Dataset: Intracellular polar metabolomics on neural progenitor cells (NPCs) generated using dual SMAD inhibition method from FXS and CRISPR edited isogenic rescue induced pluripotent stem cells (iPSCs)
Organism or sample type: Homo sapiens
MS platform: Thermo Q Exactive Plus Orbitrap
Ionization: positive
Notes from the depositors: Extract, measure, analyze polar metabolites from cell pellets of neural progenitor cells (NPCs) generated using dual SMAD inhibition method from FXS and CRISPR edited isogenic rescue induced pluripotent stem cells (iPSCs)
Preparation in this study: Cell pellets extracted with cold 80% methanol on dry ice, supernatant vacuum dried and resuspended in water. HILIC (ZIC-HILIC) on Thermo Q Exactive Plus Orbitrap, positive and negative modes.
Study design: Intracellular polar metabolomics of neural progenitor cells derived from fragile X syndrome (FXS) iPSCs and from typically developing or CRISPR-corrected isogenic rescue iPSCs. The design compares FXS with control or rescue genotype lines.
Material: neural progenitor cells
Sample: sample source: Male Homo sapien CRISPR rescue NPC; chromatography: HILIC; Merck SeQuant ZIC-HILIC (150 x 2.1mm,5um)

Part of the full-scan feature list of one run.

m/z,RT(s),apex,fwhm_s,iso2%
904.589,109,9.5e5,9,-
625.518,109,8.5e5,9,-
663.453,110,2.7e6,7,10
766.537,110,2.3e6,9,-
768.553,110,1.9e6,9,24
430.380,110,1.6e6,9,-
914.639,110,1.3e6,9,-
750.542,110,1.2e6,10,-
870.613,110,1.1e6,9,-
762.527,110,1.1e6,9,19
680.480,110,1.0e6,9,-
958.666,110,9.9e5,9,-
724.527,110,9.6e5,9,28
752.558,110,8.7e5,10,-
490.425,110,8.1e5,6,-
826.588,110,7.3e5,9,-
744.553,111,1.6e6,11,20
836.615,111,1.3e6,11,-
838.630,111,1.3e6,14,27
936.652,111,1.1e6,9,-
892.626,111,1.0e6,9,-
848.600,111,9.2e5,9,-
703.824,111,7.7e5,7,-
716.522,111,7.5e5,10,-
834.600,111,7.4e5,10,-
786.599,113,2.3e7,16,17
784.584,113,1.0e7,14,-
810.599,113,6.4e6,13,-
808.584,113,4.9e6,11,-
782.568,113,4.8e6,13,-
812.614,113,3.7e6,16,26
84.285,113,1.3e6,13,-
87.400,113,1.1e6,14,-
780.553,113,8.5e5,13,-
84.620,113,8.0e5,16,-
760.584,114,3.7e7,18,12
758.569,114,2.6e7,16,-
732.553,114,2.4e7,14,-
730.537,114,5.9e6,14,-
756.553,114,3.6e6,14,-
184.073,114,1.5e6,18,-
81.394,114,1.2e6,14,-
706.537,116,2.9e6,18,13
393.285,117,4.3e6,10,-
376.259,117,2.8e6,10,-
704.522,117,2.1e6,14,-
444.331,117,8.7e5,10,-
734.567,119,5.8e6,18,-
400.305,119,8.3e5,10,-
356.279,119,8.3e5,10,-
387.180,120,2.0e7,10,4
404.206,120,6.9e6,10,5
105.070,120,3.3e6,10,-
267.122,120,1.7e6,10,-
121.065,120,1.3e6,9,-
746.604,120,1.1e6,18,-
119.049,120,9.3e5,11,-
415.211,120,9.2e5,10,-
243.183,120,8.9e5,10,-
536.165,120,7.6e5,20,33
432.238,121,3.2e6,10,-
283.117,121,9.1e5,13,-
123.081,121,7.9e5,13,-
87.044,123,1.0e6,7,-
316.211,123,8.0e5,9,-
284.206,124,6.2e7,9,2
703.574,124,5.8e6,14,16
267.180,124,4.5e6,9,-
254.159,124,9.5e5,7,-
328.232,124,9.0e5,10,-
240.180,126,1.9e8,9,1
223.154,126,5.4e7,7,1
103.076,126,1.6e7,7,-
147.101,126,6.2e6,10,-
268.211,126,1.7e6,7,-
191.128,126,1.0e6,7,-
133.086,126,9.5e5,9,-
487.298,127,9.7e6,11,-
509.311,127,7.2e6,11,-
531.325,127,4.2e6,13,-
553.338,127,3.3e6,9,-
445.288,127,2.3e6,11,-
467.301,127,1.6e6,11,-
575.351,127,1.3e6,13,-
511.327,127,9.0e5,10,-
82.049,127,8.0e5,6,-
77.157,127,7.8e5,14,-
597.364,127,7.7e5,10,-
79.602,127,7.7e5,16,-
465.285,129,1.2e7,11,-
443.272,129,1.0e7,11,-
421.259,129,8.3e6,11,-
601.372,129,4.4e6,16,-
868.510,129,4.1e6,11,-
399.246,129,3.9e6,13,-
912.536,129,2.9e6,13,-
423.275,129,2.4e6,9,-
377.233,129,1.8e6,10,-
401.261,129,1.7e6,10,-
956.562,129,1.5e6,11,-
489.314,129,1.4e6,10,-
412.745,129,1.4e6,13,-
379.248,129,1.1e6,9,-
77.213,129,8.6e5,6,-
84.495,129,8.4e5,6,-
741.466,129,8.0e5,9,-
79.659,129,7.7e5,6,-
522.355,129,7.1e5,9,-
82.105,129,7.1e5,6,-
780.458,130,5.8e6,13,-
824.484,130,5.5e6,11,-
630.723,130,2.1e6,14,-
587.365,130,1.4e6,17,-
434.758,130,1.1e6,10,-
551.336,130,8.7e5,13,-
86.941,130,8.7e5,7,-
72.321,130,7.9e5,7,-
507.310,130,7.5e5,18,-
513.988,130,7.4e5,17,-
586.362,131,6.7e6,16,-
848.512,131,6.5e6,13,-
736.432,131,5.1e6,13,-
615.713,131,3.4e6,14,-
870.525,131,3.3e6,14,-
892.539,131,2.3e6,13,-
914.550,131,1.3e6,13,-
521.985,131,1.0e6,16,-
496.340,131,8.0e5,9,-
716.434,133,3.9e7,14,-
738.447,133,3.4e7,14,-
760.460,133,2.6e7,14,-
782.473,133,2.1e7,13,-
804.486,133,1.4e7,14,-
826.499,133,9.5e6,13,-
571.687,133,9.0e6,16,-
601.037,133,4.9e6,16,-
692.406,133,3.8e6,11,-
648.379,133,2.2e6,13,-
77.158,133,2.1e6,13,-
79.603,133,2.0e6,13,-
82.049,133,1.7e6,13,-
79.659,133,1.3e6,11,-
84.495,133,1.3e6,11,-
390.732,133,1.2e6,14,-
645.063,133,1.2e6,16,-
82.105,133,1.2e6,11,-
608.386,133,1.0e6,11,-
84.551,133,9.0e5,11,-
564.360,133,8.8e5,11,-
566.011,133,7.8e5,11,-
936.565,133,7.2e5,13,-
694.421,134,4.2e7,14,-
672.408,134,4.2e7,14,-
650.395,134,4.1e7,13,-
628.382,134,3.6e7,14,-
606.369,134,2.9e7,14,-
542.336,134,1.0e7,16,-
557.011,134,8.8e6,17,-
527.661,134,8.1e6,17,-
512.985,134,6.5e6,17,-
498.310,134,3.6e6,17,-
74.712,134,2.2e6,14,-
72.266,134,2.1e6,13,-
483.634,134,2.0e6,16,-
601.706,134,2.0e6,16,-
74.767,134,1.4e6,11,-
77.213,134,1.3e6,11,-
604.353,134,1.3e6,11,-
72.322,134,1.3e6,10,-
631.057,134,1.2e6,18,-
641.881,134,1.0e6,11,-
468.959,134,8.5e5,17,-
536.661,134,8.5e5,14,-
584.356,136,2.1e7,13,-
253.164,136,1.2e6,10,-
619.869,136,1.2e6,14,-
685.907,136,1.0e6,9,-
575.842,136,9.9e5,14,-
476.306,136,9.5e5,11,-
520.333,136,7.7e5,13,-
562.343,137,1.4e7,14,-
209.138,137,1.3e7,9,-
540.330,137,9.2e6,13,-
226.165,137,1.8e6,9,-
597.855,137,1.3e6,14,-
432.280,137,1.1e6,57,-
663.895,137,1.0e6,13,-
531.815,137,7.2e5,9,-
518.317,138,4.8e6,13,-
496.303,138,2.8e6,11,-
474.290,138,1.3e6,13,-
553.829,138,8.4e5,13,-
767.461,140,7.2e5,7,-
165.112,141,6.6e6,9,-
182.139,141,9.0e5,6,-
302.196,144,1.3e6,6,-
239.149,146,1.5e6,9,-
86.097,150,1.4e6,37,-
149.071,150,1.2e6,47,-
124.087,151,2.8e6,14,-
195.123,151,1.3e6,19,-
118.086,153,1.2e7,31,-
114.092,153,6.3e6,13,-
360.362,154,2.0e7,23,3
122.081,158,9.9e6,33,-
104.071,158,1.8e6,33,-
125.071,161,2.4e6,43,-
88.076,163,4.8e6,27,-
332.331,164,7.2e7,26,3
145.133,167,2.4e6,6,-
344.227,176,1.2e6,70,-
388.253,176,1.2e6,58,-
283.175,176,1.0e6,87,-
365.157,176,9.5e5,83,-
300.201,176,9.2e5,87,-
304.299,178,1.2e7,23,3
90.092,178,1.9e6,98,-
409.183,180,9.1e5,70,-
202.180,186,1.9e6,21,-
91.055,190,7.7e5,10,-
168.069,191,3.1e6,114,-
123.055,193,1.1e7,29,-
122.081,198,9.9e6,91,-
91.055,200,7.5e5,7,-
72.081,201,7.4e5,60,-
126.055,203,2.7e6,41,-
148.097,203,1.0e6,76,-
178.122,208,4.0e7,56,-
86.097,208,1.8e6,79,-
246.170,208,1.1e6,29,-
321.131,208,9.3e5,80,-
91.055,208,8.5e5,7,-
277.104,208,8.3e5,80,-
88.076,213,4.9e6,27,-
126.055,213,2.4e6,7,-
72.081,215,8.0e5,14,-
118.086,218,1.6e7,51,1
152.070,218,3.6e6,6,-
121.040,218,1.3e6,16,-
139.050,218,9.6e5,13,-
127.123,220,2.5e6,146,-
206.025,220,1.1e6,147,-
72.081,223,8.3e5,6,-
170.081,224,3.1e7,16,1
152.071,224,5.6e6,11,1
271.074,224,3.8e6,21,-
134.060,224,8.7e5,16,-
168.065,230,9.9e5,16,-
148.097,230,8.2e5,124,-
150.055,231,1.3e6,16,-
276.195,234,8.0e5,183,-
126.055,237,3.1e6,13,-
232.154,240,1.8e7,24,1
150.112,241,1.6e6,21,-
74.097,248,3.0e6,110,-
125.071,250,2.5e6,94,-
126.055,260,2.9e6,9,-
141.102,260,7.5e5,117,-
104.107,263,9.8e6,161,-
90.092,267,1.1e6,23,-
220.118,268,9.6e7,21,1
242.100,268,1.1e7,21,-
202.107,268,6.3e6,23,1
90.055,268,1.1e6,23,-
141.102,268,7.1e5,11,-
184.097,270,1.7e6,21,-
122.081,274,8.2e6,11,-
113.108,277,3.3e6,86,-
114.066,278,1.7e6,26,-
120.081,280,1.2e6,4,-
115.087,280,9.6e5,86,-
122.081,283,8.2e6,13,-
218.139,283,2.4e6,19,-
234.077,287,1.3e6,134,-
103.055,288,8.6e5,14,-
86.060,288,7.5e5,26,-
120.081,290,1.3e7,13,-
74.097,290,4.1e6,38,-
166.086,291,1.3e7,14,-
88.076,293,7.2e6,76,-
90.092,295,2.5e6,11,-
149.071,295,2.0e6,108,-
88.076,297,7.9e6,31,-
126.055,303,3.1e6,58,-
87.092,303,7.2e5,50,-
123.055,304,4.8e6,56,-
137.046,305,8.9e5,17,-
112.051,308,1.7e6,17,-
122.081,310,8.7e6,30,-
105.102,310,5.4e6,177,-
132.102,310,1.2e6,6,-
104.118,311,1.2e6,50,-
113.108,313,4.4e6,91,-
95.061,313,1.2e6,171,-
127.087,315,8.2e5,70,-
86.097,318,5.6e6,9,-
74.097,318,5.2e6,27,-
115.087,318,1.1e6,24,-
118.086,320,2.6e7,110,-
132.102,320,1.1e7,13,-
125.071,320,2.2e6,16,-
156.042,320,1.1e6,88,-
126.103,320,7.6e5,14,-
250.051,323,1.6e6,77,-
277.062,330,1.7e7,25,-
198.087,330,1.2e6,14,-
239.132,330,8.6e5,20,-
284.163,331,6.0e6,25,-
312.195,331,7.6e5,17,-
450.193,332,2.0e6,27,-
204.123,334,2.2e7,16,1
174.149,334,1.2e6,16,-
239.106,335,7.5e8,18,4
477.204,335,1.3e8,16,7
715.303,335,5.3e6,16,17
240.104,335,4.1e6,20,-
515.160,335,4.0e6,21,16
126.055,335,3.4e6,16,-
123.055,335,3.2e6,6,-
279.059,335,1.5e6,25,-
739.282,335,8.4e5,24,-
86.097,338,5.6e6,10,-
239.116,338,4.9e6,16,-
239.118,338,4.8e6,17,-
953.401,338,1.3e6,13,-
239.086,338,1.2e6,20,-
297.159,338,9.5e5,25,-
239.129,338,7.1e5,18,-
239.089,339,2.0e6,17,-
370.200,339,1.0e6,14,-
753.256,339,8.5e5,27,-
132.102,341,7.9e6,11,-
150.058,341,3.4e6,6,-
975.383,341,1.3e6,23,-
738.288,341,1.2e6,25,-
132.102,344,6.0e6,6,-
737.285,345,4.1e6,25,-
118.086,347,3.7e7,87,1
104.107,347,8.2e6,63,-
150.058,347,5.6e6,6,5
499.187,347,5.2e6,30,10
343.200,347,5.0e6,33,4
360.179,347,3.8e6,31,-
133.032,347,2.5e6,8,-
130.159,347,1.5e6,14,-
327.206,347,9.5e5,13,-
342.217,348,1.5e6,14,-
205.097,349,8.3e5,13,-
122.081,351,7.6e6,13,-
261.088,351,7.4e6,37,-
74.097,351,5.6e6,33,-
188.070,351,1.3e6,14,-
131.118,352,2.4e6,40,-
138.102,352,2.1e6,27,-
147.113,352,1.8e6,53,-
130.159,352,1.6e6,19,-
139.050,355,1.5e6,7,-
74.097,356,9.2e6,24,-
124.087,356,4.9e6,66,-
144.982,356,3.9e6,6,-
171.113,356,3.8e6,306,-
125.071,356,3.5e6,60,-
131.118,356,2.9e6,41,-
90.092,356,2.4e6,17,-
220.118,356,2.4e6,6,-
146.165,356,1.7e6,6,-
146.980,356,1.6e6,6,-
332.331,356,1.4e6,14,-
111.092,356,1.2e6,33,-
100.112,356,8.6e5,67,-
112.087,356,7.4e5,57,-
139.050,359,2.0e6,10,-
90.092,362,1.3e6,10,-
126.055,364,3.1e6,17,-
95.061,364,1.3e6,38,-
129.102,364,1.2e6,30,-
140.118,365,1.4e6,26,-
87.092,365,1.1e6,21,-
126.103,365,1.0e6,26,-
139.123,365,7.7e5,175,-
123.040,369,1.5e6,30,-
123.055,372,4.4e6,58,-
140.118,372,1.4e6,7,-
88.076,374,8.4e6,30,-
138.102,374,2.5e6,24,-
74.097,379,6.2e6,24,-
140.118,379,1.7e6,6,-
115.123,379,1.0e6,56,-
88.076,381,8.2e6,14,-
224.128,381,2.0e6,160,-
123.040,381,1.6e6,6,-
194.117,381,1.4e6,172,-
126.103,381,1.1e6,16,-
122.081,382,8.4e6,47,-
90.092,382,2.1e6,16,-
189.123,382,1.6e6,14,-
87.092,382,1.3e6,24,-
127.123,382,1.1e6,67,-
127.050,384,8.4e5,16,-
105.103,385,7.1e6,51,-
